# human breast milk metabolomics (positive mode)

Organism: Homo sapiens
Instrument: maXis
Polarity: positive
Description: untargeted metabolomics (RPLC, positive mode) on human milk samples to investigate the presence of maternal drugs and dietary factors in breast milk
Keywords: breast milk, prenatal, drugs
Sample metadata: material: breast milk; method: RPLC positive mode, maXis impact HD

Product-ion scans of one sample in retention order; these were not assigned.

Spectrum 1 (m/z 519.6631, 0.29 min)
<mz_array>91.0426 138.0556 158.9983 168.0675 170.9982 175.1172 177.0041 180.0885 183.0501 184.0715 186.0769 189.0042 192.0580 193.0543 203.0352 204.0864 213.0085 219.0173 245.0569 261.0274 279.0401 280.0429 284.0464 305.0735 321.0471 323.0438 365.0973 422.0971</mz_array>
<intensity_array>12.3 78.9 13.1 12.9 13.7 40.4 11.1 14.7 19.7 19.0 13.1 14.5 14.4 14.2 14.7 16.4 10.9 16.9 17.5 29.8 100.0 16.9 11.1 16.3 15.4 11.9 14.7 10.9</intensity_array>

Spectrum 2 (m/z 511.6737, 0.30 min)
<mz_array>112.0496 127.0613 129.0543 138.0535 170.0915 172.0468 186.0765 191.0379 195.0564 196.9544 203.0522 204.0931 206.0426 209.0495 215.0704 242.0301 245.0530 256.0606 263.0587 297.0535 301.0893 331.9977 347.0818 347.1582 349.1054 362.1048 365.1051 366.1127</mz_array>
<intensity_array>9.4 10.0 8.8 18.4 9.4 10.2 10.0 12.2 8.7 10.2 9.0 10.0 8.7 8.7 9.2 10.4 10.8 12.3 25.9 10.4 18.2 8.8 9.5 8.3 8.3 8.3 100.0 15.7</intensity_array>

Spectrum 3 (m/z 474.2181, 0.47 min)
<mz_array>85.0277 86.0967 132.1022 133.1053 145.0490 163.0596</mz_array>
<intensity_array>4.8 38.9 100.0 10.2 10.2 6.9</intensity_array>

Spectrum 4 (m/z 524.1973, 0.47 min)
<mz_array>103.0549 119.0490 123.0452 136.0753 137.0789 147.0441 165.0552 166.0575 167.0596 180.0523 182.0814 183.0855 184.0760</mz_array>
<intensity_array>4.3 15.2 17.5 100.0 6.7 20.7 92.4 17.8 4.7 12.1 99.0 7.2 9.0</intensity_array>

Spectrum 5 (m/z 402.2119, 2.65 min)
<mz_array>81.0722 99.0420 101.0277 102.0947 107.9489 123.1170 144.9964 145.0497 146.0528 162.0773 202.1085 203.1123 321.0571 399.9449 402.2143</mz_array>
<intensity_array>4.7 4.0 6.2 9.0 4.3 12.2 4.8 42.4 7.5 5.2 100.0 11.0 4.1 4.0 10.5</intensity_array>

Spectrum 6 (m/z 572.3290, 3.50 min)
<mz_array>110.0701 111.0754 138.1309 166.0586 183.1499 184.1486 185.1266 211.1449 212.1496 214.1525 252.1073 282.1821 282.2086 308.1856 325.1986 328.1985 334.1842 351.1805 351.2125 365.2065 405.2218 406.8918 448.2265 456.2845 477.2131 478.3032 519.2692 545.2814</mz_array>
<intensity_array>100.0 23.1 20.9 15.7 96.4 21.1 29.6 32.8 20.9 21.7 51.5 49.5 18.5 37.8 21.5 15.7 18.1 17.5 22.3 40.0 20.9 16.9 24.1 19.1 16.1 20.1 37.8 16.3</intensity_array>

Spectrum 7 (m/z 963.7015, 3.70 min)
<mz_array>143.1178 171.1121 183.1478 187.1076 189.1254 197.1360 200.0747 211.1441 214.0846 286.1780 287.1781 366.1382 385.2429 401.2461 503.3384 545.7936 567.2751 602.2775 693.2455 734.8539 757.2885 762.2911 809.9271 857.8362 858.4096 858.9136 859.4115 899.4662</mz_array>
<intensity_array>7.8 7.6 21.8 8.9 17.8 7.8 7.7 21.9 7.9 100.0 20.9 8.5 9.0 10.9 7.9 9.6 7.8 8.1 8.1 7.9 7.9 8.8 10.0 8.2 8.5 11.2 9.6 8.8</intensity_array>

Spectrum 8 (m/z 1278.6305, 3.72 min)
<mz_array>116.0693 138.0551 152.0801 170.9616 200.8629 204.0856 221.0738 286.1814 366.1418 616.2452 616.3488 695.4986 858.8911 883.6693 960.3582 988.3480 1068.0540 1069.0222 1110.0095 1140.1466 1146.4895 1159.8912 1160.5570 1160.9680 1259.9784 1272.9454 1275.3864 1278.6268</mz_array>
<intensity_array>14.0 23.9 12.6 11.2 15.8 23.1 13.2 11.0 11.4 12.2 12.0 17.7 11.0 11.4 19.1 13.4 11.2 12.2 14.4 12.6 11.6 12.6 14.0 12.4 12.2 12.8 12.0 100.0</intensity_array>

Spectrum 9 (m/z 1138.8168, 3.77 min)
<mz_array>183.1514 197.1261 211.1417 212.1514 268.1800 286.1750 287.0562 287.1785 287.2246 288.1860 330.1278 366.1370 385.2385 486.2310 512.2022 513.7780 667.3583 722.7252 730.9084 858.9183 873.7737 940.8603 947.3591 1042.3394 1043.7454 1068.0192 1068.7728 1075.5682</mz_array>
<intensity_array>35.2 10.0 41.8 18.4 9.8 100.0 9.8 33.3 15.4 25.5 13.1 14.1 24.3 9.8 11.5 10.1 10.8 11.4 10.6 13.1 10.8 11.7 11.1 9.8 11.1 10.9 13.1 10.1</intensity_array>

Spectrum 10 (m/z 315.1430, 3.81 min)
<mz_array>62.0078 97.9675 105.0724 106.0735 107.0890 109.0650 123.0799 133.0649 134.0700 135.0715 160.9346 165.0688 171.0809 175.1453 182.9731 187.0314 192.9081 193.1235 195.1787 219.0182 236.9484 238.2200 247.9856 248.9162 250.0748 260.9090 278.9406 285.9763</mz_array>
<intensity_array>8.0 12.6 18.9 10.7 12.3 7.3 11.9 100.0 12.4 8.2 8.3 12.8 8.0 9.0 10.6 10.6 7.8 8.5 7.3 10.2 10.7 7.8 7.8 9.2 8.9 8.7 7.5 10.4</intensity_array>

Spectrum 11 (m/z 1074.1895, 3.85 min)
<mz_array>72.9476 138.0599 163.0193 183.1510 189.1258 204.0886 211.1437 226.1654 286.1772 287.1794 288.1790 366.1461 385.2447 386.2536 444.2070 445.6830 551.7211 601.8071 613.7990 624.7510 686.4092 698.5256 766.2968 775.8240 839.8340 870.1904 903.7656 934.0989</mz_array>
<intensity_array>5.0 5.6 5.1 19.3 12.3 11.8 27.4 5.1 100.0 13.3 8.4 5.9 8.8 5.6 6.1 5.5 6.4 5.1 5.3 5.8 5.2 5.7 6.2 6.2 6.2 5.4 5.9 5.7</intensity_array>

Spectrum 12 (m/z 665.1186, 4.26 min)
<mz_array>110.0679 120.0798 123.0469 129.0680 129.1290 132.0800 141.1069 159.0890 167.1158 196.0935 201.0882 265.1258 311.0836 333.0629 335.0693 350.0312 351.1106 355.0436 355.1037 356.0454 357.0362 409.2090 448.8025 459.0216 485.2457 496.7196 567.0283 643.1291</mz_array>
<intensity_array>13.3 15.8 12.9 9.7 12.3 12.4 11.3 10.8 10.6 10.1 9.7 10.8 20.7 20.2 9.7 10.1 10.1 100.0 9.9 35.0 22.9 10.4 10.6 10.8 12.3 10.9 15.8 10.1</intensity_array>

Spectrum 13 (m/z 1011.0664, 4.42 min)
<mz_array>115.0869 169.0981 183.1474 197.1275 200.1054 205.0970 211.1453 226.1198 240.1748 244.1324 248.1609 268.1662 297.1938 310.2126 318.1807 340.1634 368.2401 396.2240 410.2362 424.2591 453.2379 480.3157 523.3145 566.3278 649.4006 753.3939 790.4918 889.5354</mz_array>
<intensity_array>27.9 61.4 19.7 23.3 24.9 25.9 38.3 100.0 23.5 23.1 28.3 44.2 20.5 29.9 27.9 30.1 22.5 19.1 34.3 23.9 21.7 25.1 21.7 39.5 20.7 21.5 24.3 20.5</intensity_array>

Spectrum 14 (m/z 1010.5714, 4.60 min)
<mz_array>101.0727 110.0729 120.0844 136.0760 143.1153 169.1350 171.1105 183.1510 197.1281 205.1213 224.1101 230.1134 245.1283 280.1691 298.1815 325.1865 396.2217 408.2283 426.2290 426.2536 443.2306 448.2271 471.2345 509.3094 553.8016 572.3294 572.8312 933.5061</mz_array>
<intensity_array>32.9 33.9 38.3 35.6 30.5 61.5 35.9 81.0 71.5 46.6 27.6 53.4 38.5 27.6 28.1 100.0 84.6 27.3 29.3 40.2 29.3 34.9 30.0 47.3 48.0 43.2 27.8 51.5</intensity_array>

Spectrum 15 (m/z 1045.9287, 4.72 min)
<mz_array>86.0956 101.0689 129.1051 136.0782 141.0998 169.0931 183.1518 185.1288 197.1286 198.1255 211.1404 226.1168 243.1488 261.1263 312.1652 324.2320 354.1797 355.1841 367.2338 377.7414 397.2404 426.2328 453.2491 454.2247 465.2048 523.3259 572.3282 770.4191</mz_array>
<intensity_array>38.4 36.5 35.1 31.8 32.9 52.1 44.4 28.0 46.0 54.0 32.1 100.0 37.0 29.9 26.0 34.5 49.0 35.4 31.5 32.3 25.8 29.6 29.9 28.5 26.3 28.2 25.5 25.2</intensity_array>

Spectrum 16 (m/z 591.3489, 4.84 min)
<mz_array>105.0692 117.0707 191.0848 233.1322 234.1346 278.1895 279.1939 280.1947</mz_array>
<intensity_array>4.1 5.7 4.3 21.6 7.8 100.0 27.5 4.2</intensity_array>

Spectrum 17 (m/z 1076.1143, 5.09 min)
<mz_array>101.0730 110.0707 115.0875 119.0816 136.0740 138.0525 183.1485 204.0861 211.1457 212.1462 226.1188 257.1288 260.1144 282.1787 309.1569 312.1955 327.1627 342.1862 354.1711 436.2509 453.2361 511.2860 514.2921 626.3818 718.4088 732.3230 862.4843 903.5266</mz_array>
<intensity_array>30.2 28.7 20.7 23.7 25.6 29.5 67.2 33.2 20.7 22.6 100.0 22.4 20.3 19.6 19.8 24.3 20.2 32.1 22.8 29.5 28.4 39.6 22.0 22.4 21.8 27.1 20.3 20.2</intensity_array>

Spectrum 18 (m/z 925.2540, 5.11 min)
<mz_array>110.0711 136.0764 169.1363 183.1485 185.0940 197.1273 198.1222 211.1454 217.1355 226.1193 226.1520 227.1209 243.1418 245.1302 261.1206 268.1641 286.1392 295.1928 309.1543 323.1694 324.1733 354.1750 371.2288 399.2280 519.2734 568.8097 598.3032 922.0071</mz_array>
<intensity_array>25.9 22.9 22.0 54.4 41.0 23.4 25.3 30.1 30.1 100.0 18.8 21.7 28.8 20.8 20.7 23.7 30.9 19.0 19.5 24.4 20.4 28.6 19.7 19.4 20.4 19.8 19.5 51.2</intensity_array>

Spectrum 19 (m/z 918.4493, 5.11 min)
<mz_array>101.0705 110.0720 129.1021 159.1089 165.0994 183.1496 198.1265 211.1417 217.1322 226.1198 245.1277 268.1272 294.1780 295.1736 323.1693 339.1985 354.1758 379.2091 381.2134 396.2231 399.2281 422.2345 493.2713 511.2863 552.3151 598.2930 624.3683 729.4120</mz_array>
<intensity_array>44.7 33.5 51.9 34.3 37.0 84.9 40.7 100.0 53.2 84.3 46.3 76.6 31.9 36.4 39.4 33.0 45.8 33.0 42.3 35.4 38.3 33.8 32.2 31.9 41.0 35.4 51.6 32.4</intensity_array>

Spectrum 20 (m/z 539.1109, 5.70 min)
<mz_array>131.0061 164.9404 176.0357 214.9599 228.0228 243.0675 243.0892 255.0409 262.9165 266.9122 305.9137 344.9732 347.0809 385.7461 387.0277 394.0989 408.0999 415.0847 431.9257 450.0923 454.0979 454.7811 480.0976 480.1535 501.1376 509.0995 511.0993 539.1125</mz_array>
<intensity_array>12.0 12.2 11.3 11.3 10.2 11.7 10.9 11.8 10.2 16.7 12.2 10.3 10.3 10.2 10.5 18.0 12.0 10.5 12.0 13.5 13.3 10.2 20.5 14.1 10.5 14.3 18.0 100.0</intensity_array>

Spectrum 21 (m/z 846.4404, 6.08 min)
<mz_array>111.0418 119.0855 119.1081 120.0867 129.0517 129.0983 131.9724 133.0664 135.0800 136.0856 147.0619 187.1019 199.0718 240.0918 261.1528 279.1196 281.1383 281.1791 282.1402 283.1459 295.1151 391.2071 398.2051 415.2108 416.2131 437.1920 519.1718 591.0536</mz_array>
<intensity_array>5.1 100.0 5.3 6.9 8.8 5.7 4.8 5.6 46.0 6.8 13.7 5.9 4.8 4.8 4.9 4.7 29.6 4.5 7.1 4.9 8.7 4.8 4.6 54.3 20.5 40.1 5.1 5.0</intensity_array>

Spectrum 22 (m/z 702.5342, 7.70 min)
<mz_array>79.0534 89.0605 89.0770 99.0783 102.0926 117.0921 121.1053 124.9993 133.0847 133.1024 134.0878 159.0262 175.0978 176.9916 177.1142 177.1661 184.0448 184.0748 185.0764 221.1377 244.9355 248.9882 309.1894 337.2726 364.2605 365.7530 503.2990 644.7630</mz_array>
<intensity_array>10.7 23.7 11.9 11.9 12.1 9.3 9.9 12.8 30.1 9.9 11.0 10.5 9.2 9.2 15.3 10.1 9.5 100.0 15.1 10.4 9.5 9.9 11.8 13.1 9.8 11.5 16.9 10.1</intensity_array>

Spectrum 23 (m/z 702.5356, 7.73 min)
<mz_array>65.9280 89.0583 115.0555 123.9615 133.0858 177.1160 183.2126 184.0729 209.1216 245.2044 261.2303 281.1796 284.3001 302.1530 336.1218 337.2758 338.2768 338.3316 348.9945 396.8978 425.8167 497.7702 503.3077 505.3293 561.5184 592.8052 644.0029 688.0528</mz_array>
<intensity_array>9.1 7.8 7.3 9.3 22.1 9.4 6.9 100.0 8.0 7.7 7.8 7.6 10.1 7.3 7.8 24.0 12.4 9.5 7.0 8.2 7.4 7.3 10.8 7.2 7.2 7.3 8.2 6.9</intensity_array>

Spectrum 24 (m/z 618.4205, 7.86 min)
<mz_array>121.0689 122.0699 136.0851 165.0894 173.0393 198.0582 247.2048 288.9323 289.9506 291.2272 331.9460 349.9645 351.9568 365.1056 375.9666 393.9750 395.9678 396.9534 406.8441 406.9524 413.9724 415.9683 455.9829 458.0088 477.9850 484.8913 540.0023 558.0187</mz_array>
<intensity_array>49.2 35.4 40.3 33.2 38.7 34.3 42.0 45.3 54.2 65.7 48.1 37.6 54.2 44.2 33.7 48.1 35.4 34.8 40.3 38.7 48.1 37.0 100.0 35.9 79.5 34.8 81.8 33.7</intensity_array>

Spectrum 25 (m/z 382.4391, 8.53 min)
<mz_array>85.1054 88.9870 115.9656 119.0859 121.1041 124.1186 129.0477 136.1270 145.0467 158.1902 162.0588 167.0155 167.9829 175.0011 178.8769 184.8899 184.9952 212.2312 242.2840 251.0219 275.2017 306.1361 323.0262 323.1727 340.1828 355.3509 380.1638 382.4404</mz_array>
<intensity_array>12.5 11.7 11.7 16.5 13.2 11.5 11.7 14.0 12.3 12.1 13.4 11.3 11.7 9.8 9.8 11.3 10.0 9.6 9.4 9.4 9.2 9.2 10.3 10.3 10.0 10.3 10.5 100.0</intensity_array>

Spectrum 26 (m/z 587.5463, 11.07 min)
<mz_array>113.0236 133.0936 158.0872 160.1207 165.0556 170.0317 172.0934 177.0123 179.0652 217.0774 220.1399 255.0560 281.0754 293.0954 310.1726 316.1491 327.1901 337.1529 337.2076 347.2095 347.7208 365.0910 455.3437 543.4538 584.5705 585.3878 585.4792 587.5455</mz_array>
<intensity_array>9.4 9.6 10.1 8.9 10.1 7.1 6.8 6.7 8.9 8.9 9.7 9.0 8.9 7.0 7.8 7.0 7.5 8.5 7.5 7.3 7.0 7.0 6.8 7.1 8.3 7.7 7.0 100.0</intensity_array>

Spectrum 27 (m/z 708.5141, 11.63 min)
<mz_array>383.1401 439.2052 440.2083 495.2678 496.2709 497.2723 551.3302 552.3336 553.3365 607.3928 607.4882 608.3928 609.3991 663.4559 664.4575 665.4556</mz_array>
<intensity_array>5.9 14.0 12.0 75.1 29.1 7.5 94.2 31.9 9.8 100.0 6.5 33.0 10.4 70.8 27.3 7.9</intensity_array>

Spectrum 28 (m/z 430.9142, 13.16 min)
<mz_array>90.9780 102.8937 109.1004 122.0501 158.9633 159.9679 161.0256 168.9789 177.0184 184.9847 216.1040 224.0600 274.2530 286.9926 295.1506 311.2915 315.0872 324.2459 332.2156 344.1800 355.1975 365.1035 366.1105 371.2100 420.3584 428.3022 429.2943 429.3267</mz_array>
<intensity_array>18.4 15.8 17.4 10.4 40.6 11.1 11.7 12.6 11.1 11.3 14.3 9.8 10.2 16.5 10.2 10.4 10.0 19.5 10.2 15.4 10.0 100.0 26.9 12.1 12.4 13.9 13.0 17.1</intensity_array>

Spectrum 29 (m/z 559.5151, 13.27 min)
<mz_array>87.0422 88.0764 123.0385 123.0760 133.1036 161.0840 175.1380 203.0442 203.0669 211.0932 288.8486 343.2228 348.1494 349.2259 371.1268 427.3207 441.5105 469.0344 471.1937 486.0709 487.3690 495.0967 500.2230 515.3192 516.3201 532.4062 540.3754 559.5175</mz_array>
<intensity_array>6.0 7.5 7.8 6.1 6.4 6.7 5.9 5.1 6.8 4.9 6.6 5.1 4.6 4.4 6.5 6.1 5.7 6.5 5.7 4.4 4.9 5.7 4.9 6.8 4.2 4.3 4.5 100.0</intensity_array>

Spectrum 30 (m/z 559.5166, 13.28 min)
<mz_array>148.9780 184.8930 216.9203 216.9642 217.0755 229.1141 242.2845 255.0564 259.1241 301.1799 313.2097 316.8933 324.1675 349.2402 349.2736 357.1488 367.1810 404.0029 416.9343 470.4037 475.3878 485.9255 496.8535 506.2869 513.4315 515.3168 521.0049 559.5156</mz_array>
<intensity_array>5.7 5.5 5.4 5.3 5.1 6.1 6.2 6.3 5.6 7.2 5.7 6.4 5.8 5.0 5.0 5.9 5.6 6.8 5.3 5.8 5.5 5.3 5.7 7.5 5.1 5.0 5.3 100.0</intensity_array>

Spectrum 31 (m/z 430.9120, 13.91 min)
<mz_array>90.9768 104.9909 107.0871 123.0421 158.9663 159.9623 162.9935 180.9749 184.9874 198.9902 211.0861 213.0081 226.9524 227.0626 258.1095 259.1229 265.2221 294.9336 296.9399 297.8174 310.9187 328.2481 359.2011 365.1040 366.1044 428.2965 429.1526 429.3066</mz_array>
<intensity_array>35.1 12.0 13.5 15.3 57.9 11.2 11.2 10.8 13.1 17.0 12.5 10.5 13.8 11.2 12.5 10.3 12.5 19.8 10.8 12.9 11.8 10.3 13.3 100.0 11.6 15.9 11.2 24.1</intensity_array>
